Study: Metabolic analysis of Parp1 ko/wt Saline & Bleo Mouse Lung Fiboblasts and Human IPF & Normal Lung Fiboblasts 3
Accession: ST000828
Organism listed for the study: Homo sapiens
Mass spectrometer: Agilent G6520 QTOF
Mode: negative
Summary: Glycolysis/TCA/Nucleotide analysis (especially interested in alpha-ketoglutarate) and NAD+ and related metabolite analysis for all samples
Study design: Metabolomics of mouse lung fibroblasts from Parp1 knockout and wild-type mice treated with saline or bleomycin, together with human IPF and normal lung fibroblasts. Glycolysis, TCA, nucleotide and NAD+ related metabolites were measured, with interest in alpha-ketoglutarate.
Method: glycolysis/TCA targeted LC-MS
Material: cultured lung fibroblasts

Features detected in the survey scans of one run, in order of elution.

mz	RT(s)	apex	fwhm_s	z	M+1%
271.085	2032	7.1e2	38	-	-
347.006	2032	6.8e2	11	-	-
709.941	2032	6.2e2	19	-	-
785.975	2033	7.9e2	6	-	-
129.089	2033	6.9e2	24	-	-
225.080	2033	6.8e2	37	-	-
345.009	2033	6.2e2	20	-	-
469.945	2033	5.5e2	48	-	-
883.002	2033	4.8e2	9	-	-
209.066	2035	7.8e2	22	-	-
336.898	2035	7.2e2	29	-	-
481.962	2035	5.3e2	45	-	-
693.971	2036	1.0e3	43	-	-
177.040	2036	8.3e2	89	-	-
183.003	2036	7.2e2	26	-	-
303.231	2036	6.4e2	42	-	-
174.990	2037	7.7e2	28	-	-
329.089	2037	6.4e2	25	-	-
757.976	2037	5.9e2	6	-	-
113.020	2038	7.8e2	16	-	-
365.033	2038	5.4e2	6	-	-
181.002	2038	4.5e2	7	-	-
271.158	2039	5.5e2	7	-	-
257.924	2039	5.2e2	10	-	-
339.029	2039	4.8e2	24	-	-
130.088	2041	9.8e2	38	-	-
293.176	2041	8.9e2	47	-	-
209.936	2042	6.4e2	13	-	-
325.187	2042	4.9e2	12	-	-
265.147	2043	7.0e2	45	-	-
449.099	2043	6.0e2	23	-	-
279.232	2043	5.6e2	37	-	-
417.075	2044	8.3e2	29	-	-
152.937	2044	4.6e2	11	-	-
262.064	2045	9.0e2	6	-	-
388.818	2045	5.5e2	19	-	-
757.974	2046	6.8e2	13	-	-
380.985	2046	4.8e2	23	-	-
250.040	2046	5.0e2	13	-	-
299.003	2047	7.1e2	14	-	-
316.059	2047	5.2e2	17	-	-
314.906	2047	4.8e2	6	-	-
211.064	2048	7.0e2	60	-	-
118.971	2050	5.4e2	9	-	-
288.913	2051	6.7e2	15	-	-
250.042	2051	5.6e2	10	-	-
603.957	2052	9.6e2	9	-	-
365.030	2052	5.8e2	7	-	-
1007.997	2053	9.3e2	73	-	-
968.997	2053	7.4e2	35	-	-
481.960	2053	6.9e2	24	-	-
858.976	2053	5.5e2	14	-	-
882.026	2053	5.5e2	6	-	-
1043.039	2053	5.5e2	15	-	-
1006.973	2053	4.9e2	24	-	-
223.019	2054	9.3e2	18	-	-
1080.003	2054	4.7e2	22	-	-
276.931	2056	5.7e2	16	-	-
234.923	2057	6.0e2	5	-	-
336.895	2057	5.3e2	7	-	-
347.008	2058	1.0e3	22	-	-
183.006	2058	7.5e2	12	-	-
305.246	2058	7.1e2	20	-	-
311.168	2059	1.0e3	41	-	-
154.996	2059	5.0e2	7	-	-
423.088	2059	4.9e2	24	-	-
725.518	2059	4.6e2	38	-	-
299.002	2060	7.7e2	12	-	-
271.154	2061	5.6e2	7	-	-
152.932	2061	5.3e2	16	-	-
316.065	2062	6.0e2	12	-	-
116.071	2062	4.9e2	30	-	-
177.041	2063	7.7e2	7	-	-
707.994	2063	5.8e2	19	-	-
345.003	2063	5.6e2	9	-	-
303.233	2063	5.5e2	9	-	-
325.017	2064	7.5e2	11	-	-
288.911	2064	5.9e2	4	-	-
429.002	2064	5.2e2	8	-	-
608.099	2066	5.9e2	14	-	-
357.928	2066	5.6e2	16	-	-
242.175	2066	4.8e2	21	-	-
234.924	2067	4.8e2	12	-	-
259.918	2069	7.1e2	15	-	-
201.039	2072	9.7e2	5	-	-
387.016	2072	7.3e2	16	-	-
305.249	2072	7.1e2	9	-	-
181.006	2072	6.4e2	13	-	-
152.935	2072	6.1e2	11	-	-
989.010	2072	6.0e2	30	-	-
882.024	2072	5.9e2	16	-	-
380.982	2072	5.3e2	8	-	-
724.492	2072	5.0e2	7	-	-
340.996	2072	4.7e2	8	-	-
314.907	2073	7.5e2	22	-	-
257.922	2073	5.1e2	11	-	-
299.001	2074	9.6e2	6	-	-
423.094	2074	5.4e2	11	-	-
882.996	2074	5.3e2	27	-	-
285.180	2074	5.2e2	11	-	-
692.970	2074	4.9e2	23	-	-
282.252	2074	4.6e2	10	-	-
357.931	2075	8.4e2	19	-	-
417.070	2075	6.9e2	16	-	-
709.942	2075	6.5e2	40	-	-
840.005	2075	5.4e2	18	-	-
1006.976	2075	5.2e2	25	-	-
316.062	2076	5.2e2	12	-	-
225.076	2077	5.5e2	21	-	-
249.976	2077	5.2e2	10	-	-
271.081	2078	6.5e2	11	-	-
269.242	2079	6.6e2	12	-	-
142.019	2079	5.7e2	11	-	-
1036.054	2079	5.1e2	19	-	-
209.070	2079	5.0e2	10	-	-
329.095	2079	4.6e2	4	-	-
174.991	2080	7.9e2	18	-	-
151.051	2080	7.4e2	23	-	-
136.937	2080	7.2e2	10	-	-
195.032	2080	6.6e2	7	-	-
116.072	2082	5.1e2	7	-	-
608.099	2082	4.6e2	5	-	-
983.305	2083	4.8e2	10	-	-
303.229	2084	5.4e2	20	-	-
299.000	2085	8.6e2	8	-	-
357.927	2085	6.9e2	12	-	-
199.167	2087	7.5e2	14	-	-
136.893	2089	5.4e2	7	-	-
234.922	2089	5.3e2	11	-	-
242.216	2089	5.2e2	18	-	-
707.993	2089	4.9e2	12	-	-
325.183	2090	5.3e2	5	-	-
332.918	2091	5.2e2	11	-	-
194.907	2092	1.0e3	8	-	-
299.004	2092	8.9e2	6	-	-
271.086	2092	6.4e2	6	-	-
171.101	2093	5.4e2	43	-	-
233.927	2094	5.0e2	6	-	-
